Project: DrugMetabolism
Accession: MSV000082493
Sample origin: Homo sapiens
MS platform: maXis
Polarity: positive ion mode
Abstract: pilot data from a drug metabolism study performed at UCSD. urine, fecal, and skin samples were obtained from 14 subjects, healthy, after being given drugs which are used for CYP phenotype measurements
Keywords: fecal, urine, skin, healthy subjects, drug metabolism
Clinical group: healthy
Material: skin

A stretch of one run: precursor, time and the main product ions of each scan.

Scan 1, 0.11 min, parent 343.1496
91.0484 7
105.0246 8
106.0344 13
163.0741 100
164.0747 31
217.8646 6
228.9761 4
277.1029 4
299.9711 5
308.9091 4
315.9565 4
341.1375 5

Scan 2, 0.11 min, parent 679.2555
195.0608 4
243.1058 4
285.0237 4
325.0128 4
336.0340 5
337.1046 39
338.1030 21
365.1363 100
366.1412 12
467.9124 6
478.0367 4
495.0572 4
506.9185 5
586.3890 4

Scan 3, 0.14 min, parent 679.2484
221.0826 5
337.1004 44
338.1074 8
353.0366 5
354.2703 4
364.3029 3
365.1375 100
366.1407 20
367.1129 3
472.0464 5
535.9567 5
541.4398 3
541.9511 3
602.0188 3

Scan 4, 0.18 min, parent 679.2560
337.1039 49
338.1115 11
360.6731 5
365.1367 100
365.2984 7
366.1385 41
367.1330 10
371.9829 10
391.9066 11
397.0107 6
449.9759 6
475.0941 5
476.9202 7
521.9570 5

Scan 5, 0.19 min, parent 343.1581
105.0291 16
149.0642 6
163.0732 100
164.0758 39
183.0897 9
184.9403 6
201.0097 8
209.0457 7
223.0532 17
223.0911 7
274.9304 10
283.0115 7
302.9913 9
341.2737 6

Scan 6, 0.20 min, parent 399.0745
163.0772 10
197.0107 13
220.9799 7
249.0410 7
250.9384 11
281.8957 7
304.9015 8
314.2325 8
337.1002 12
342.2708 9
371.0830 21
376.9901 8
379.3884 8
399.0768 100

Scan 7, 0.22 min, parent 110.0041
82.0076 100
83.0101 8
86.9870 55
87.9863 4
95.9159 2
96.9830 13
97.9836 3
98.0095 4
100.0187 84
101.0184 11
102.0251 5
104.9982 67
106.0008 9
110.0046 80

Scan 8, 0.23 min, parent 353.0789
144.0093 25
173.0376 29
191.0388 36
203.0452 43
219.0195 65
234.9518 79
236.9578 40
249.0494 37
264.0730 52
265.9893 26
268.0010 31
272.0624 100
279.0658 26
300.9137 26

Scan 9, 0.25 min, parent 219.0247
127.0367 4
128.9977 5
129.0984 5
130.0813 5
133.0299 3
159.0534 6
200.0412 9
202.0252 5
202.1069 6
203.0509 3
203.1076 3
207.0333 3
209.0437 8
219.0252 100

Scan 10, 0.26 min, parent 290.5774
127.0357 7
139.0369 3
146.0217 4
155.0260 9
158.9933 2
170.0270 5
170.9920 2
182.0293 3
191.0383 15
192.0446 2
199.0376 3
200.0428 100
201.0464 4
209.0476 10

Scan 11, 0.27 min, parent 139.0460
97.0176 4
105.0151 4
111.0485 5
111.0750 3
116.9796 4
120.0749 3
121.0352 100
122.0413 12
124.0319 5
127.0099 5
139.0489 73

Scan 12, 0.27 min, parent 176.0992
113.0653 30
116.0660 14
123.0206 7
130.0799 9
130.0981 7
137.0288 9
147.0272 6
156.0309 23
158.0782 8
159.0747 100
160.0823 6
165.0407 7
171.0096 8
176.0954 43

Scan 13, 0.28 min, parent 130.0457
84.0387 55
86.9996 6
112.0785 6
118.9147 6
130.0450 100

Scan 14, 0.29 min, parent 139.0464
98.9681 6
109.0188 8
109.0519 9
110.0420 8
111.0361 8
113.0178 10
118.0056 11
119.8746 5
121.0368 82
123.0500 6
131.0139 8
137.0253 20
139.0429 100

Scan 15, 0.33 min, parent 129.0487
78.9869 3
84.0382 100
102.0497 6
110.9752 4
129.0490 99

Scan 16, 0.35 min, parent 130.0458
84.0123 2
84.0386 34
84.9572 1
85.0246 1
88.0703 1
97.0019 2
101.0183 1
102.0520 2
106.9957 1
107.9401 1
127.0493 1
130.0457 100

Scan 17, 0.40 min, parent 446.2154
86.0898 8
106.0434 6
118.0032 6
132.0982 100
133.1001 18
149.0590 11
164.0846 5
233.0762 13
234.0810 13
235.0181 5
247.0168 5
300.0643 5
337.0989 7
444.3322 6

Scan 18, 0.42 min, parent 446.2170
87.0960 8
132.0982 100
133.1036 12
152.0544 9
217.0471 8
219.0491 8
233.0787 15
247.0267 12
319.0029 8
338.1075 10
346.9908 8
365.1358 10
366.0392 8
382.0096 8

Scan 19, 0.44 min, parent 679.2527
149.0595 4
232.0566 4
249.0198 5
337.0462 4
337.1060 67
338.1057 20
347.2352 4
365.1353 100
366.1355 14
490.1470 5
492.0002 5
494.9279 4
539.9023 5
576.5943 5

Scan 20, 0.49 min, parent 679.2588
253.0701 5
253.1057 5
270.0551 5
308.9822 4
337.1021 52
338.1108 8
339.1305 6
365.1359 100
366.1418 14
367.1421 5
432.8269 4
471.4954 4
595.0379 4
638.3724 4

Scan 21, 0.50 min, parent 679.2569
158.9933 3
337.1042 64
338.1125 19
339.1066 3
363.1248 3
365.1371 100
366.1403 26
414.9375 4
425.0726 3
459.9548 4
463.1233 5
483.9667 3
586.0698 3
590.6802 5

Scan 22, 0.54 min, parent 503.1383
177.0119 8
215.0229 8
247.0436 7
256.0918 7
266.1350 8
280.0116 7
286.1015 9
341.0846 19
343.0820 7
353.4136 7
405.0577 7
424.1655 7
501.2000 8
503.1351 100

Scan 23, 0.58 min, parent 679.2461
215.0188 4
235.9828 6
243.0854 5
260.0573 5
310.8776 4
334.2148 5
337.1013 40
338.1107 24
365.1348 100
366.1397 30
370.1921 4
401.8778 4
406.1575 4
569.1469 6

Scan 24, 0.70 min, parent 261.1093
142.9357 14
170.0269 10
170.0533 6
185.1193 10
197.0127 6
198.0520 11
215.0605 13
215.9582 5
228.2216 9
231.0845 9
243.0205 7
243.1358 9
261.1092 100

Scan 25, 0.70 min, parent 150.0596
105.0276 60
112.9479 13
128.0180 15
131.9991 14
134.1119 13
137.0223 14
150.0598 100

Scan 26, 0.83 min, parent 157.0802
99.0745 9
106.0268 4
115.0990 6
124.0183 10
124.9973 12
134.9870 7
135.9378 5
140.9221 8
152.9930 5
153.1145 4
153.9521 8
157.0804 100

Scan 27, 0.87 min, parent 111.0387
86.9980 16
91.0498 5
93.0194 7
96.0030 3
99.0076 5
111.0390 100

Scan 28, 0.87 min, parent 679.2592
281.0852 6
290.0349 5
322.0956 6
337.1027 77
338.1081 26
362.9556 6
365.1353 100
366.1411 55
414.0247 5
421.9698 6
437.8858 5
506.0488 6
525.0247 5
668.8171 5

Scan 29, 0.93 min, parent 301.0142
139.1016 6
151.0404 8
171.0672 8
186.0903 27
194.0575 6
219.0813 9
221.0580 100
222.0576 20
223.0594 19
239.9342 8
257.9942 8
264.9957 8
277.0825 7
291.0431 8

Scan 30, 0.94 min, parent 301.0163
139.0316 3
145.0833 3
174.9702 4
186.0880 11
201.1501 3
205.0247 3
221.0574 100
222.0597 11
223.0546 25
242.8938 3
256.0672 4
273.0243 3
280.9763 4
301.0154 15

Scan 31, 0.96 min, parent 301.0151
157.0800 3
185.0753 4
186.0873 24
187.0862 4
204.0299 3
205.0330 3
219.0402 3
221.0574 100
222.0573 6
223.0564 19
239.1298 3
267.0895 3
287.9821 2
301.0168 25

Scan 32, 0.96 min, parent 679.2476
228.8983 3
335.0806 4
337.1073 28
338.1097 11
339.0871 5
339.1183 7
339.2869 3
365.0897 3
365.1361 100
365.1928 3
366.1383 9
367.1531 4
380.8081 4
482.7512 3

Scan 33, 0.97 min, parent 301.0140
159.0759 4
185.0787 9
186.0860 14
189.0206 2
194.0573 3
204.0336 3
219.0477 4
219.9288 2
221.0565 100
222.0650 9
223.0546 31
242.8767 3
276.9721 3
301.0179 19

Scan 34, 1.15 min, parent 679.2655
314.8739 3
337.1073 58
338.1060 10
365.0693 9
365.1364 100
366.1559 8
367.1433 6
371.9688 4
428.8708 3
557.3224 3
561.0022 5
572.9671 3
579.6602 3
599.0013 4

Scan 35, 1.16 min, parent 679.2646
283.0249 3
337.1049 56
338.1045 9
339.1105 4
365.1355 100
366.1379 38
366.9567 3
367.1354 5
383.0938 4
435.0275 3
474.5328 4
577.9911 3
623.0248 3
677.1078 4

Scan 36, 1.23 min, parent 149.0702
90.9444 18
93.0634 28
97.0020 19
105.0276 100
130.9504 14

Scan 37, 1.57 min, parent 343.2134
105.0267 5
163.0716 69
181.0782 4
183.0952 100
184.0992 10
185.1016 4
207.0040 5
239.0698 4
251.0071 5
256.0710 6
259.0330 7
264.9052 6
341.1492 5
341.2613 6

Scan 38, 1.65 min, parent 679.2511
284.8691 4
321.6748 4
324.0283 4
332.0030 4
337.1065 34
338.1095 6
365.0893 4
365.1358 100
366.1365 30
367.2214 6
379.9881 6
430.8739 4
496.2009 4
579.2937 4

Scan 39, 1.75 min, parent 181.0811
84.9546 3
85.9652 4
97.9635 3
116.9413 4
141.9572 4
151.0566 3
153.9668 3
157.9704 7
159.9681 12
160.9611 4
165.0871 6
175.9906 4
177.9808 3
181.0823 100

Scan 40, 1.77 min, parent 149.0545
105.0314 11
137.0091 2
137.0512 2
139.9926 2
149.0562 100

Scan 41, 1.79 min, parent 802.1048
143.1045 7
181.0814 100
182.0847 17
183.1000 17
334.7744 7
383.0890 18
416.9798 7
430.4489 9
580.4437 10
644.0117 21
645.0291 8
677.6548 8
771.8458 8
787.1567 7

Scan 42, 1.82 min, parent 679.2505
130.0431 4
179.0429 6
270.0870 5
337.1019 54
338.1068 16
358.0043 6
365.1356 100
365.1977 5
366.1359 19
367.1488 5
424.0237 4
445.0807 4
627.8344 4
677.2731 4

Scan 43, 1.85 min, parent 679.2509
298.0161 4
337.1055 68
338.1048 27
339.0965 7
365.1327 100
366.1410 20
367.1372 4
374.9015 4
404.3236 4
493.5401 6
515.9167 4
566.9185 4
580.9454 4
603.5026 4

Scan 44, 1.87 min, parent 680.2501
181.0443 4
203.0421 4
337.1026 74
338.1090 10
339.1080 6
353.0836 4
365.0925 6
365.1346 100
366.1400 25
367.1313 5
460.9650 6
505.8400 5
545.0458 5
551.0695 5

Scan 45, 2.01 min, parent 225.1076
105.0651 7
107.0806 6
121.0232 6
145.0502 6
145.0962 5
151.0686 4
172.9450 4
179.0290 6
182.9484 15
207.0659 7
207.1003 11
219.0515 6
221.0302 10
225.1082 100

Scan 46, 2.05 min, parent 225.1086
105.0328 7
123.1154 7
141.9596 7
147.1011 9
159.9650 5
169.1120 4
182.9763 4
208.1310 4
209.0863 13
225.1072 100

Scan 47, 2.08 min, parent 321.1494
130.9986 6
152.0818 5
215.9783 6
223.0315 6
223.0698 8
235.1439 6
246.9586 5
249.0648 6
281.0346 7
293.0924 5
303.1378 48
304.1470 5
305.2110 5
321.1499 100

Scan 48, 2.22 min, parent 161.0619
104.0250 7
113.0281 6
124.9888 5
126.0389 7
139.0305 6
142.0794 5
161.0609 100

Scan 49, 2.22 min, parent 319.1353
148.0414 8
149.0536 10
154.0573 7
164.0818 8
174.1122 7
204.0542 7
235.1111 12
241.0103 10
259.0957 8
264.0900 7
273.1340 7
301.0873 10
309.0808 7
319.1368 100

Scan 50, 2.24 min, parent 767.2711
181.0374 7
327.1801 6
389.4792 8
405.0239 6
407.0153 9
525.6554 7
570.2791 7
585.7510 6
599.2296 6
605.2206 7
666.5157 6
710.1835 6
764.2560 7
767.2761 100

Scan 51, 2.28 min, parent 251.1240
159.0962 4
174.0301 3
207.1123 4
209.0722 4
217.0370 3
221.1365 2
232.0737 6
235.0516 6
239.0579 3
243.0555 6
251.1243 100

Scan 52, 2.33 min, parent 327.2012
89.0549 86
90.0549 12
133.0813 100
134.0810 8
177.0867 9
177.1073 34
181.0882 8
201.0179 9
203.0663 8
219.0166 10
221.1335 15
242.0354 11
260.9362 8
325.1681 11

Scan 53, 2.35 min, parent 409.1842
149.0567 5
155.0673 4
165.0549 4
168.0961 4
235.0909 7
241.1351 5
247.0378 4
278.1588 5
336.0786 7
391.1976 16
407.1298 5
407.1869 14
407.2661 7
409.1842 100

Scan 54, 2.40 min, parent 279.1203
105.0299 7
121.0340 6
149.0051 9
149.0509 6
149.0923 9
181.1103 7
191.9862 6
216.9226 7
221.1223 4
225.1077 6
233.0603 7
277.0923 6
279.1197 100

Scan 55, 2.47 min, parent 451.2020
85.0221 55
149.0495 100
174.1028 100
195.0621 59
267.1502 57
275.0707 80
335.0695 86
391.1160 86
400.1773 59
421.1440 61
432.1873 95
434.2059 57
449.1068 57
449.1756 82

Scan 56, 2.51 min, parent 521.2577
181.0475 3
263.0933 4
281.1182 4
283.1486 4
301.1236 4
309.1298 3
309.1714 3
337.1017 13
338.0908 5
339.0937 3
346.1245 3
472.6564 3
519.1752 5
521.2558 100

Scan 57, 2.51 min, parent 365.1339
144.0815 2
164.0346 2
181.0831 2
240.1542 2
243.0989 3
245.0799 2
273.1317 2
296.0630 2
303.1093 2
333.1537 2
337.1672 3
347.2346 2
363.1966 10
365.1356 100

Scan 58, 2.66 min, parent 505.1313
181.0493 19
265.1072 9
267.1600 31
275.0880 9
293.1827 12
299.0598 11
315.0112 9
331.1385 13
335.1614 9
348.1081 9
355.1069 12
459.0714 9
503.1619 14
505.1319 100

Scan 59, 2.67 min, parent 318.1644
106.0349 11
133.0608 12
149.0554 73
150.0209 12
150.0585 24
151.0376 27
177.0591 27
201.0056 13
253.1954 11
261.0952 12
267.0866 15
308.1104 11
316.1503 15
318.1686 100

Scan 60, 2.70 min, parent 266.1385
96.0360 20
99.0390 19
99.0749 26
144.0537 20
181.0599 21
181.0973 19
181.1891 17
189.1251 22
220.1126 19
247.1020 18
248.1091 18
249.1060 19
249.1448 43
266.1382 100

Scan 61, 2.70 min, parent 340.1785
105.0278 6
151.1071 3
152.1110 4
158.9936 3
163.0679 8
181.0553 6
267.1529 4
269.0670 4
304.1913 3
337.1048 4
337.6692 4
338.1058 79
338.1647 4
340.1780 100

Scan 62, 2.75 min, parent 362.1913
157.0241 3
163.0681 7
177.1106 6
181.0837 6
187.9518 4
205.0102 4
251.0911 4
279.1316 4
327.1814 4
343.1463 4
360.1404 5
360.2440 4
360.6668 5
362.1910 100

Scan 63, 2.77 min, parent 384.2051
133.0777 2
177.1055 2
188.1040 2
216.0547 2
223.1292 2
253.0885 2
257.0115 2
300.1083 2
308.0023 2
341.0713 2
360.0281 2
381.6926 3
382.1912 6
384.2032 100

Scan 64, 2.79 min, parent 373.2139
83.0432 6
119.0780 7
133.0841 9
133.1008 9
135.1121 27
136.1179 10
137.0907 14
149.0564 9
175.1489 11
193.1564 58
211.1659 100
212.1692 27
268.0981 10
285.1327 6

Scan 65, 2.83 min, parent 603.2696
227.0585 8
245.0682 7
263.0795 9
291.1176 14
307.1512 3
337.1057 3
365.1379 7
415.1651 100
416.1019 2
416.1678 25
417.1648 5
433.1695 2
435.2152 2
570.2288 2

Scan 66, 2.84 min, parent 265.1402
87.0375 4
95.0865 3
123.0778 4
163.0588 4
167.1032 3
180.0885 4
181.0226 4
188.1301 4
191.0989 4
207.1309 5
209.1161 6
225.1503 3
250.1350 4
265.1390 100

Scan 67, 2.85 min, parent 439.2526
89.0542 74
102.0648 18
133.0803 95
144.0720 41
166.0870 100
177.1096 32
188.1032 44
199.1298 24
210.1137 44
221.1346 23
232.1287 44
254.1388 23
265.1681 27
437.2107 45

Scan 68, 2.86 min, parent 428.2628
80.0498 25
89.0543 68
109.0514 13
133.0809 100
142.0851 24
146.0900 26
149.0539 16
155.0954 24
177.1103 64
199.1208 21
221.1298 21
265.1584 17
425.7214 27
426.2564 14

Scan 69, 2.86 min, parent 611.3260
155.0671 6
181.0548 6
265.1349 6
297.1343 8
297.1611 7
337.1026 5
365.1380 12
600.3384 11
601.3444 6
608.2505 6
608.3127 21
608.3616 6
609.3145 13
611.3222 100

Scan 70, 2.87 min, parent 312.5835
89.0550 5
121.0926 7
123.0764 6
125.0568 5
149.0561 100
170.0825 4
181.0445 17
211.1704 4
247.0971 3
275.2130 4
283.9503 3
287.7789 3
297.1324 4
305.1400 5

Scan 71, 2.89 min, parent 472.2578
89.0540 4
102.0626 4
133.0824 8
134.0825 3
144.0739 7
177.1096 6
233.0747 5
265.1393 5
461.2656 6
461.7721 3
469.2494 9
469.7495 8
470.2387 6
472.2563 100

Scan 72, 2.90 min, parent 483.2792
89.0540 100
133.0830 90
144.0723 46
146.0900 16
155.0955 17
166.0881 80
177.1099 57
188.1012 74
210.1158 19
221.1364 22
232.1243 47
480.2419 20
481.2430 31
481.2700 29

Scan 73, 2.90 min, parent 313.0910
105.0293 14
149.0569 100
151.0437 7
152.0605 3
168.1004 3
173.1275 3
199.1141 3
236.0563 3
269.0670 4
270.1125 3
277.0607 3
295.0800 3
297.2051 4
302.0539 3

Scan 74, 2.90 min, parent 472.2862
80.0490 20
89.0540 55
102.0624 22
111.0678 22
124.0759 20
133.0842 76
146.0799 19
155.0971 40
177.1086 100
199.1298 21
221.1375 58
232.1373 31
233.0927 21
469.2501 25

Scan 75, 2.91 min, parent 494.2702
89.0545 8
133.0823 6
144.0763 4
151.0362 30
155.0950 4
169.0469 6
177.1074 6
185.0779 11
295.0871 6
313.0862 7
491.2627 14
491.7594 10
492.2672 4
494.2699 100

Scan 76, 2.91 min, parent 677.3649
81.0280 6
177.1092 11
181.0838 5
337.1056 52
337.1996 15
338.1042 13
365.1353 100
365.1853 10
366.1414 21
367.2032 7
666.3774 9
674.3586 18
674.8548 13
677.3669 60

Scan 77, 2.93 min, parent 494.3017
80.0493 22
89.0526 49
124.0743 28
133.0791 100
151.0352 35
155.0955 52
177.1094 65
221.1378 27
265.1652 39
267.0670 22
285.0671 21
301.0942 22
303.0306 24
491.2578 26

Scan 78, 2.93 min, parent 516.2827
89.0555 4
166.0873 5
177.1045 5
188.1004 8
193.1223 3
210.1124 3
233.0647 3
307.1100 2
309.1673 5
505.2886 5
513.2747 9
513.7758 7
514.3036 3
516.2831 100

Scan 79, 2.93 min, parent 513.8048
89.0518 22
133.0789 29
149.0577 19
166.0903 36
185.0830 16
232.1343 32
233.0759 100
238.9965 32
276.1529 20
283.0255 29
300.9942 31
302.9862 35
505.2945 47
505.7981 21

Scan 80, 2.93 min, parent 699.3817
175.1225 7
265.1399 8
304.1775 7
305.1138 7
331.1736 7
493.1785 21
494.1863 7
682.1312 7
688.3830 11
696.3765 12
696.8775 8
696.9121 16
697.3905 9
699.3773 100

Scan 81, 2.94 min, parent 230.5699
105.0288 100
106.0315 10
145.0156 9
149.0565 25
150.0603 11
160.9869 13
163.0253 9
178.9993 29
181.0361 8
197.0100 31
207.0522 15
215.0225 40
217.0583 5
225.0609 8

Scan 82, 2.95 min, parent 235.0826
105.0262 7
109.0651 4
149.0569 7
203.0876 4
233.0124 6
233.0773 100
235.0816 72

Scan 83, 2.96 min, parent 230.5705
105.0285 100
106.0325 7
145.0143 8
149.0567 21
150.0611 14
160.9879 18
163.0220 12
178.9995 28
180.0021 5
181.0371 14
197.0107 25
207.0528 22
215.0225 27
225.0628 20

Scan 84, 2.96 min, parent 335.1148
105.0292 6
149.0551 3
197.0114 2
207.0473 3
230.0685 100
231.0702 6
267.0477 3
285.0599 3

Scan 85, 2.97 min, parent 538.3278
89.0546 74
133.0827 84
155.0967 49
177.1109 100
199.1212 57
221.1354 54
230.0650 66
232.1333 26
243.1506 29
265.1657 23
291.1308 21
325.1980 21
535.2929 20
536.2889 19

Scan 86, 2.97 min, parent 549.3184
89.0542 2
133.0834 2
188.1004 2
233.0760 15
337.1053 100
338.1085 18
339.1058 3

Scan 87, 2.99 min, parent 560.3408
89.0538 51
133.0802 79
134.0860 17
155.0943 44
177.1073 57
199.1235 31
221.1383 22
337.1029 100
349.1993 16
350.1841 15
351.1833 43
356.1416 17
557.2890 15
557.8240 17

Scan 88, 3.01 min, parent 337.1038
178.0619 1
183.0619 1
184.1447 1
195.0478 1
208.0861 1
241.1305 1
245.0848 1
261.8993 1
267.0517 1
290.1236 1
292.1055 1
334.8664 1
335.1847 15
337.1037 100

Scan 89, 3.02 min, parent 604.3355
89.0537 10
133.0815 49
146.0907 8
155.0992 15
166.0875 12
177.1084 27
199.1241 13
221.1339 15
243.1496 28
337.1078 16
365.1333 18
601.8574 10
602.3350 13
604.3350 100

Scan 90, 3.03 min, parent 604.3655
89.0537 44
133.0829 55
155.0956 44
177.1162 20
199.1264 20
221.1436 29
275.1259 19
277.0985 20
337.1070 47
338.1029 35
347.1014 23
351.1838 20
365.1391 100
593.8452 24

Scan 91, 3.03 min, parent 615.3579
87.0382 54
133.0840 55
144.0893 36
149.0562 72
277.1009 100
283.1662 52
305.1429 52
337.0948 64
338.1090 37
612.3251 47
613.1949 39
613.2324 67
613.3585 50
615.3613 50
